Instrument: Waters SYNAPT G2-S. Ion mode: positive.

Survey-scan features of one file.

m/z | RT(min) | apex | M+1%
423.281 | 11.82 | 3.6e2 | -
179.028 | 11.82 | 3.3e2 | -
241.064 | 11.82 | 2.8e2 | -
875.545 | 11.82 | 2.7e2 | -
183.959 | 11.85 | 2.8e2 | -
148.081 | 11.85 | 2.7e2 | -
203.139 | 11.85 | 2.3e2 | -
215.140 | 11.88 | 4.7e2 | -
95.078 | 11.88 | 4.6e2 | -
373.190 | 11.88 | 4.2e2 | -
321.240 | 11.88 | 2.5e2 | -
213.144 | 11.88 | 2.5e2 | -
125.089 | 11.88 | 1.8e2 | -
345.247 | 11.91 | 5.2e2 | -
140.988 | 11.91 | 5.0e2 | -
91.498 | 11.91 | 2.9e2 | -
113.052 | 11.97 | 3.0e2 | -
163.053 | 11.97 | 2.4e2 | -
554.477 | 11.97 | 2.2e2 | -
310.312 | 12.00 | 5.4e2 | -
191.140 | 12.00 | 4.7e2 | -
354.285 | 12.00 | 3.7e2 | -
673.438 | 12.00 | 3.5e2 | -
297.241 | 12.00 | 3.2e2 | -
295.146 | 12.00 | 2.2e2 | -
78.992 | 12.04 | 3.4e2 | -
291.232 | 12.07 | 3.7e2 | -
142.983 | 12.10 | 3.7e2 | -
125.076 | 12.13 | 3.7e2 | -
177.159 | 12.13 | 3.6e2 | -
199.177 | 12.13 | 3.5e2 | -
217.882 | 12.13 | 2.9e2 | -
205.190 | 12.13 | 1.9e2 | -
237.219 | 12.19 | 5.2e2 | -
645.486 | 12.19 | 5.1e2 | -
233.071 | 12.19 | 5.1e2 | -
214.249 | 12.19 | 4.4e2 | -
197.125 | 12.19 | 4.1e2 | -
219.207 | 12.19 | 3.9e2 | -
164.038 | 12.19 | 3.2e2 | -
431.342 | 12.19 | 3.0e2 | -
140.991 | 12.19 | 2.6e2 | -
154.127 | 12.19 | 2.5e2 | -
962.778 | 12.19 | 2.4e2 | -
250.859 | 12.22 | 5.4e2 | -
228.229 | 12.22 | 5.3e2 | -
229.157 | 12.22 | 4.3e2 | -
170.090 | 12.22 | 3.3e2 | -
248.861 | 12.22 | 2.4e2 | -
508.395 | 12.25 | 5.1e2 | -
326.382 | 12.25 | 5.0e2 | -
319.228 | 12.25 | 3.0e2 | -
460.201 | 12.25 | 2.7e2 | -
263.196 | 12.25 | 2.4e2 | -
593.454 | 12.29 | 5.2e2 | -
109.094 | 12.29 | 5.2e2 | -
341.196 | 12.29 | 4.7e2 | -
209.153 | 12.29 | 3.5e2 | -
369.353 | 12.29 | 3.2e2 | -
172.128 | 12.29 | 2.4e2 | -
605.364 | 12.29 | 2.4e2 | -
107.079 | 12.29 | 2.0e2 | -
192.122 | 12.32 | 3.3e2 | -
207.170 | 12.32 | 2.8e2 | -
213.109 | 12.32 | 2.5e2 | -
98.064 | 12.32 | 2.1e2 | -
205.101 | 12.32 | 1.8e2 | -
663.450 | 12.35 | 4.5e2 | -
247.239 | 12.35 | 4.0e2 | -
394.241 | 12.35 | 3.7e2 | -
239.086 | 12.35 | 2.6e2 | -
133.079 | 12.41 | 3.2e2 | -
99.958 | 12.41 | 3.1e2 | -
399.277 | 12.47 | 4.1e2 | -
427.286 | 12.47 | 3.9e2 | -
405.273 | 12.47 | 3.4e2 | -
132.049 | 12.47 | 2.7e2 | -
281.247 | 12.51 | 4.5e2 | -
271.096 | 12.51 | 3.7e2 | -
97.094 | 12.51 | 3.2e2 | -
669.640 | 12.54 | 5.0e2 | -
105.063 | 12.54 | 4.3e2 | -
131.080 | 12.54 | 3.8e2 | -
931.795 | 12.54 | 3.8e2 | -
299.197 | 12.54 | 3.7e2 | -
427.290 | 12.54 | 3.6e2 | -
113.101 | 12.54 | 3.3e2 | -
309.187 | 12.54 | 3.2e2 | -
402.362 | 12.54 | 2.2e2 | -
269.246 | 12.57 | 5.4e2 | -
429.249 | 12.57 | 4.3e2 | -
371.228 | 12.57 | 3.4e2 | -
121.095 | 12.57 | 3.2e2 | -
605.371 | 12.63 | 3.6e2 | -
213.885 | 12.63 | 3.6e2 | -
703.572 | 12.63 | 3.3e2 | -
495.256 | 12.63 | 3.3e2 | -
233.075 | 12.63 | 2.8e2 | -
549.428 | 12.66 | 4.4e2 | -
365.202 | 12.66 | 4.0e2 | -
